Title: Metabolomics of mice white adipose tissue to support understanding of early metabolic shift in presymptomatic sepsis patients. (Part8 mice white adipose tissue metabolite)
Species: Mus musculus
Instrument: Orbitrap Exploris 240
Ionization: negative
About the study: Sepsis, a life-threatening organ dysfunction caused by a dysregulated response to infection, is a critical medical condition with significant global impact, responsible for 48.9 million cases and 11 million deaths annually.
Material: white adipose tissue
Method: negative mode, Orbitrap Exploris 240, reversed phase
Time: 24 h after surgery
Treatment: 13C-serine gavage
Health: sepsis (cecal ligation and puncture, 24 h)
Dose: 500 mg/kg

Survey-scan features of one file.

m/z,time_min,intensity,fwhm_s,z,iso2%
187.889,6.62,2.9e4,62,-,-
203.886,6.63,1.4e5,69,-,-
146.935,6.63,3.7e4,66,-,-
235.858,6.64,9.3e4,45,-,-
303.926,6.64,3.6e4,12,-,-
195.855,6.64,2.8e4,36,-,-
226.892,6.66,4.9e4,32,-,-
159.066,6.67,5.2e4,3,-,-
214.867,6.68,4.9e4,45,-,-
289.895,6.68,3.7e4,23,-,-
243.171,6.69,9.7e4,3,-,-
261.864,6.69,3.1e4,64,-,-
124.886,6.69,2.9e4,71,-,-
149.887,6.70,1.6e5,58,-,-
206.855,6.70,4.1e4,25,-,-
130.875,6.70,4.0e4,79,-,-
159.893,6.70,3.9e4,21,-,-
112.988,6.70,3.7e4,6,-,-
256.868,6.70,3.4e4,42,-,-
270.971,6.71,5.4e4,49,-,-
146.961,6.72,8.5e4,123,-,-
204.897,6.72,5.2e4,62,-,-
224.895,6.73,1.4e5,76,-,-
91.912,6.73,7.1e4,31,-,-
220.896,6.73,6.0e4,36,-,-
136.984,6.73,3.4e4,75,-,-
225.008,6.74,1.0e5,8,-,-
245.887,6.74,7.5e4,54,-,-
367.883,6.74,5.2e4,7,-,-
369.880,6.74,3.9e4,9,-,-
312.982,6.74,3.7e4,5,-,-
401.241,6.76,6.7e4,3,-,-
452.238,6.76,4.1e4,3,-,-
279.866,6.76,3.5e4,22,-,-
176.909,6.76,3.4e4,35,-,-
207.012,6.77,1.0e5,3,-,-
354.913,6.77,3.6e4,7,-,-
277.156,6.78,9.8e4,4,-,-
387.941,6.78,6.8e4,3,-,-
102.934,6.78,5.6e4,12,-,-
